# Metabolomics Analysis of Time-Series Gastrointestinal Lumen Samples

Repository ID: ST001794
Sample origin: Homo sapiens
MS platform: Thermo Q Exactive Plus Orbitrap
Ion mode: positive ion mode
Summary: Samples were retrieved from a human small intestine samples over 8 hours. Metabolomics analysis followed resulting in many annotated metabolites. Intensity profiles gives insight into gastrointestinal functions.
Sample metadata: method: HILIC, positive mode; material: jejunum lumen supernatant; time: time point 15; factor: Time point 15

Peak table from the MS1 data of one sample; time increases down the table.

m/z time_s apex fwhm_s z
90.0916 572 1.2e6 5 1
375.2248 572 7.2e5 3 1
88.1123 572 5.9e5 16 -
428.1772 572 2.7e5 5 -
418.1945 572 2.6e5 2 -
188.1162 572 2.5e5 2 -
343.2099 572 7.5e5 3 1
283.1022 572 7.1e5 2 -
190.0828 572 7.0e5 3 -
212.0652 572 4.2e5 2 -
118.0866 573 2.6e6 6 -
261.1202 573 1.6e6 3 1
587.3164 573 5.5e5 3 1
242.0753 573 4.1e5 2 -
178.0593 573 3.4e5 3 -
183.0909 573 2.8e5 4 -
542.3062 573 2.7e5 3 1
114.0967 573 2.5e5 4 -
220.0935 573 1.0e6 3 -
414.2470 573 4.5e5 3 1
110.0716 574 1.9e6 3 -
160.1023 574 1.3e6 4 -
550.2357 574 7.3e5 2 1
386.1668 574 6.9e5 3 1
118.0865 574 2.3e6 2 -
404.2517 574 5.1e5 2 -
413.2154 574 3.0e5 2 -
263.0883 575 2.7e5 3 -
118.0654 575 2.3e6 4 -
234.1820 575 5.3e5 4 -
88.0759 576 2.6e6 3 -
139.1234 576 1.6e6 7 -
214.0302 576 4.8e5 7 -
183.1608 576 3.1e5 6 -
356.2757 576 1.3e6 3 1
130.0979 576 8.1e5 5 -
371.2137 576 8.0e5 2 -
158.0929 576 7.3e5 3 -
70.0654 576 5.7e5 5 -
292.1989 576 3.3e5 3 -
523.3435 576 3.2e5 2 -
72.0810 576 2.3e6 6 -
197.1016 576 9.6e5 3 -
116.0709 576 6.1e5 6 -
191.0665 576 2.9e5 4 -
163.1333 577 9.9e5 166 -
102.1280 578 1.8e6 8 -
127.0393 578 3.9e5 2 -
220.0935 578 3.5e5 2 -
85.0286 578 8.7e5 2 -
257.1251 578 7.7e5 6 1
325.1139 578 6.3e5 3 -
550.2357 578 5.3e5 2 -
411.7464 578 5.2e5 3 2
97.0287 578 5.0e5 2 -
343.1246 578 3.9e5 3 -
163.0606 578 3.1e5 2 -
145.0500 578 2.9e5 2 -
505.1778 578 2.5e5 2 -
388.2314 578 2.5e5 2 -
157.0806 579 5.5e5 7 -
294.1619 579 5.4e5 3 2
175.1632 579 4.4e5 4 -
213.0990 579 2.3e6 5 -
246.1821 579 3.6e5 2 -
339.6650 579 3.4e5 4 -
447.1077 579 3.3e5 3 -
659.3343 579 2.6e5 1 -
651.2840 580 1.0e6 3 1
214.1448 580 4.5e5 3 -
247.1046 580 3.9e5 2 -
77.0387 580 1.7e6 22 -
129.1026 580 1.5e6 2 -
139.1234 580 1.5e6 3 -
75.1000 580 1.2e6 9 -
92.1313 580 1.1e6 3 -
154.1572 580 5.9e5 3 -
91.1250 580 3.3e5 3 -
214.1094 580 2.7e5 4 -
169.0953 581 1.5e6 3 -
88.1123 581 7.1e5 14 -
148.1104 581 6.4e5 3 -
293.2193 581 3.9e5 3 -
301.1881 581 3.8e5 3 -
177.1455 581 2.7e5 2 -
118.0655 581 2.1e6 6 -
191.0774 581 2.9e5 4 -
336.1410 581 2.3e5 2 -
214.0358 582 5.3e5 6 -
303.1131 582 3.4e5 3 -
139.1234 582 1.5e6 9 -
367.1735 582 7.8e5 4 1
423.2208 582 2.9e5 2 -
262.1044 582 2.3e5 5 -
102.1280 582 1.8e6 3 -
90.0916 582 1.4e6 11 -
322.1253 582 2.4e5 3 -
277.1152 582 2.4e5 3 -
117.0995 583 1.8e6 3 1
133.0976 583 7.0e5 3 -
111.0920 583 2.1e6 22 -
118.0654 583 1.9e6 1 -
72.0779 583 4.5e5 3 -
75.1001 584 1.0e6 6 -
523.1286 584 2.4e5 2 -
218.1505 584 2.4e6 5 1
285.1202 584 5.3e5 4 -
221.0776 584 4.7e5 4 -
446.2622 585 5.1e5 2 1
257.1251 585 4.7e5 4 -
331.1986 586 1.8e6 4 1
122.0967 586 6.5e5 2 -
284.1363 586 1.1e6 3 1
214.0358 586 5.3e5 7 -
358.1731 586 2.3e5 4 -
616.3319 587 4.7e5 3 1
243.1096 588 1.4e6 3 1
684.2578 588 1.4e6 2 1
319.1622 588 8.9e5 8 1
358.2096 588 6.6e5 3 1
85.0287 588 3.1e5 3 -
127.0393 588 2.9e5 2 -
342.1410 588 2.4e5 3 -
88.0759 588 2.4e6 4 -
88.1123 588 5.5e5 3 -
304.1877 588 4.0e5 3 -
248.1613 589 2.5e6 3 1
77.0387 589 1.8e6 2 -
214.1475 589 6.9e5 18 -
114.1110 589 2.4e5 5 -
360.1511 589 8.3e5 3 1
457.7396 589 3.0e5 2 2
343.1247 589 2.8e5 2 -
365.1064 590 1.4e6 3 1
213.0990 590 8.4e5 5 -
388.1825 590 2.7e5 3 -
184.9862 591 1.6e6 5 1
60.0448 591 6.9e5 38 -
143.9594 591 5.2e5 5 -
139.9883 591 5.1e5 4 -
140.9963 591 3.7e5 4 -
145.9549 591 2.3e5 5 -
77.0387 591 1.6e6 2 1
116.9722 591 2.7e5 6 -
102.1280 592 1.8e6 9 -
122.0968 592 7.4e5 7 -
88.0759 592 2.5e6 2 -
294.1490 592 5.3e5 3 1
118.0654 593 2.0e6 3 -
684.2577 593 1.6e6 2 1
429.2469 593 2.5e5 4 -
90.0917 593 1.9e6 3 -
304.1627 593 4.2e5 4 -
232.1412 594 9.0e5 7 1
243.1096 594 8.1e5 4 1
204.1349 594 1.0e6 4 1
270.1206 594 7.6e5 4 1
461.2734 594 3.0e5 4 1
335.0748 595 3.7e5 2 -
77.0387 595 1.8e6 4 -
276.1564 595 5.2e5 4 1
139.1234 596 1.4e6 33 -
527.1600 596 3.0e5 4 1
118.0866 596 2.5e6 7 -
275.1723 596 1.2e6 3 1
303.1786 596 4.8e5 3 -
290.1468 596 3.3e5 7 -
251.1607 596 2.5e5 8 -
327.1421 597 1.1e6 4 1
115.1233 597 8.1e5 7 -
214.1451 597 5.4e5 3 -
102.1280 597 1.9e6 10 -
262.1519 597 1.3e6 4 1
234.1455 598 1.1e6 3 1
88.0759 598 2.6e6 5 -
684.2576 598 6.2e5 4 -
79.0214 598 3.7e5 80 -
427.1949 598 2.4e5 5 -
77.0387 599 1.8e6 7 -
214.0336 600 6.6e5 14 -
262.1407 600 3.5e5 5 -
261.1566 600 1.2e6 5 1
289.1627 600 8.5e5 3 1
484.1778 600 3.3e5 2 -
462.1955 600 2.7e5 2 -
122.0968 601 7.8e5 25 -
851.2665 601 6.0e5 8 1
245.0571 601 5.6e5 4 -
100.1123 601 5.5e5 41 -
214.1505 601 4.9e5 7 -
61.0400 601 2.8e5 35 -
241.0317 602 1.1e6 3 1
331.1486 602 3.1e5 6 -
90.0916 603 2.4e6 11 -
60.0447 603 7.1e5 7 -
846.3108 603 2.7e5 6 1
88.0759 604 2.6e6 2 -
118.0654 604 2.1e6 6 -
374.1304 604 2.5e5 2 -
88.1123 604 6.9e5 17 -
111.0920 605 1.9e6 6 -
214.1504 605 4.4e5 3 -
88.0759 605 2.5e6 3 -
77.0387 606 1.8e6 2 1
214.0302 606 5.7e5 4 -
118.0654 607 2.1e6 4 -
152.0362 607 7.9e5 4 1
169.0463 607 7.1e5 4 1
146.0303 607 2.7e5 3 -
82.5373 607 2.7e5 4 -
75.1000 608 1.2e6 5 -
111.0098 608 5.6e5 5 -
265.0164 608 4.2e5 3 1
242.0005 608 3.1e5 4 1
102.1280 608 1.8e6 5 -
88.0759 609 2.5e6 4 -
111.0920 609 1.8e6 4 -
115.1233 609 6.6e5 16 -
60.0447 609 6.0e5 3 -
214.1093 609 3.1e5 6 -
90.0916 610 2.6e6 3 -
77.0387 610 1.7e6 3 1
88.0759 610 2.5e6 3 -
75.1000 611 1.0e6 2 -
118.0654 611 2.2e6 1 -
110.0090 612 1.7e6 3 -
83.0606 612 5.7e5 6 -
143.1547 613 3.1e5 106 -
88.0759 613 2.5e6 3 -
60.0447 613 7.5e5 4 -
88.1123 613 6.0e5 3 -
135.1020 613 6.6e5 114 -
118.0867 614 2.2e6 3 -
527.1601 614 6.2e5 2 1
522.2046 614 2.8e5 2 1
102.1280 614 1.9e6 6 -
111.0920 615 1.8e6 8 -
102.1280 616 1.8e6 2 -
114.0917 616 5.1e5 9 -
118.0655 618 2.1e6 8 -
471.2199 618 1.1e6 3 1
60.0448 618 6.9e5 5 -
214.0341 618 6.5e5 14 -
60.0448 620 6.9e5 4 -
83.0606 620 4.9e5 55 -
111.0920 621 1.7e6 5 -
116.1073 621 7.7e5 33 -
84.9599 621 7.2e5 8 -
88.1123 621 6.9e5 4 -
117.1389 621 2.3e5 113 -
139.1234 624 1.2e6 31 -
84.9599 624 1.0e6 3 -
102.1280 624 1.9e6 13 -
214.0806 624 1.2e6 27 -
115.1233 624 6.8e5 30 -
118.0654 624 2.1e6 10 -
125.9866 625 2.1e6 2 -
60.0448 625 7.9e5 5 -
88.1123 626 6.2e5 4 -
77.0387 627 1.9e6 16 -
214.0306 627 5.8e5 3 -
214.1453 628 6.5e5 12 1
214.1486 628 7.1e5 14 -
111.0920 628 1.6e6 3 -
143.9972 628 1.0e6 24 -
101.0793 628 4.8e5 109 -
255.9452 628 2.9e5 16 -
167.0133 629 1.9e6 22 1
60.0448 629 8.0e5 2 -
214.0356 629 5.5e5 6 1
214.9178 630 3.6e5 18 -
95.0494 630 6.7e5 120 -
102.1280 631 1.9e6 6 -
141.9590 631 1.0e6 13 -
232.9292 631 2.8e5 17 -
111.0920 631 1.6e6 4 -
75.1000 632 1.0e6 13 -
88.1123 632 6.7e5 6 -
77.0387 633 1.9e6 7 1
122.0968 633 7.1e5 24 -
118.0654 633 2.2e6 13 -
113.9640 633 2.3e5 12 -
141.9590 634 1.0e6 5 -
214.1493 634 6.4e5 7 -
61.0400 634 3.8e5 29 -
88.1123 635 6.2e5 2 -
77.0386 636 2.0e6 3 -
60.0447 637 8.2e5 3 -
88.1123 637 5.7e5 3 -
214.0746 637 5.6e5 174 -
105.0450 637 2.5e5 66 -
118.0865 639 2.5e6 8 -
163.1333 641 9.9e5 125 -
95.0494 641 7.0e5 3 1
214.1452 641 6.3e5 7 -
88.1123 641 6.2e5 3 -
111.0920 642 1.6e6 3 -
118.0866 642 2.4e6 3 -
122.0967 642 6.2e5 2 -
214.0300 643 6.1e5 12 -
141.9590 643 1.2e6 8 -
88.0759 644 2.5e6 3 -
114.1110 644 2.5e5 211 -
61.0400 645 3.6e5 7 -
77.0386 646 1.9e6 2 1
88.1123 646 6.5e5 4 -
214.0364 646 3.9e5 2 -
118.0654 646 1.7e6 4 -
118.0865 647 2.4e6 9 -
116.1073 647 7.1e5 7 -
61.0400 647 4.5e5 2 -
144.9826 648 6.7e5 107 -
115.1233 648 6.1e5 26 -
74.0988 648 2.6e5 5 -
111.0920 649 1.5e6 7 -
116.1073 649 6.5e5 36 1
214.0293 649 3.1e5 3 -
60.0447 649 8.4e5 13 -
122.0967 652 7.0e5 5 -
88.1123 652 6.0e5 2 -
114.0917 652 5.7e5 72 -
77.0387 652 1.9e6 7 -
97.9690 653 2.9e5 23 -
88.1123 654 6.5e5 10 -
139.1234 654 9.6e5 2 -
100.1123 654 4.3e5 21 -
113.1076 655 2.6e6 2 -
122.0968 655 6.5e5 5 -
118.0866 656 2.5e6 4 -
102.1280 656 1.8e6 5 -
111.0920 656 1.6e6 7 -
60.0448 656 6.9e5 4 -
214.1449 656 6.2e5 12 -
125.9866 656 2.1e6 4 -
139.1234 656 9.9e5 2 1
214.0368 657 3.2e5 5 -
75.1000 658 9.8e5 3 -
60.0448 658 8.0e5 5 -
139.1234 659 9.5e5 3 -
102.1280 660 1.8e6 7 -
141.9590 660 1.4e6 18 -
111.0920 660 1.3e6 4 -
75.1000 660 8.9e5 2 -
118.0654 661 2.0e6 17 -
101.0793 661 4.8e5 22 -
214.0304 661 6.2e5 7 -
77.0387 662 2.1e6 5 -
60.0447 662 6.9e5 2 -
84.9599 663 2.3e6 6 -
88.0759 663 2.5e6 3 -
105.0450 664 3.0e5 79 -
60.0447 665 7.5e5 4 -
111.0920 667 1.4e6 4 -
88.1123 667 7.1e5 7 -
139.1234 668 9.5e5 10 -
142.0042 668 2.3e5 41 -
84.9599 668 2.2e6 4 -
77.0387 668 2.1e6 4 -
102.1280 668 1.9e6 4 -
141.9590 668 1.6e6 7 -
214.1510 668 4.5e5 15 -
214.1023 668 1.3e6 75 -
122.0968 668 6.7e5 12 -
61.0400 669 4.6e5 22 -
102.1281 669 1.6e6 2 -
95.0494 669 8.1e5 26 -
214.1482 669 7.3e5 33 -
118.0867 670 2.4e6 2 -
88.1123 670 7.0e5 3 -
214.0301 670 6.7e5 2 -
111.0920 670 1.4e6 3 -
91.0949 670 2.8e5 47 -
214.0998 671 1.4e6 16 -
60.0447 671 8.0e5 2 -
122.0967 672 6.5e5 3 -
83.0606 672 3.6e5 35 -
125.9868 672 1.3e6 3 -
118.0654 673 2.0e6 6 -
111.0920 673 1.3e6 5 -
95.0494 673 7.4e5 9 -
61.0400 673 5.4e5 11 -
100.1123 673 3.7e5 14 -
60.0447 674 8.5e5 2 -
84.9599 674 1.9e6 7 -
77.0387 675 2.0e6 6 -
144.9826 675 7.1e5 35 -
111.0920 677 1.4e6 8 -
139.1234 677 9.2e5 4 1
84.9599 678 1.7e6 4 -
101.0793 679 4.6e5 15 -
118.0654 680 1.9e6 5 -
139.1233 680 9.5e5 3 -
95.0494 680 8.0e5 2 -
77.0387 680 2.0e6 6 -
214.1505 680 5.5e5 6 -
214.0339 681 7.6e5 12 -
75.1000 681 9.6e5 2 -
214.1446 681 5.7e5 4 -
60.0448 682 8.5e5 12 -
125.9866 683 1.3e6 6 -
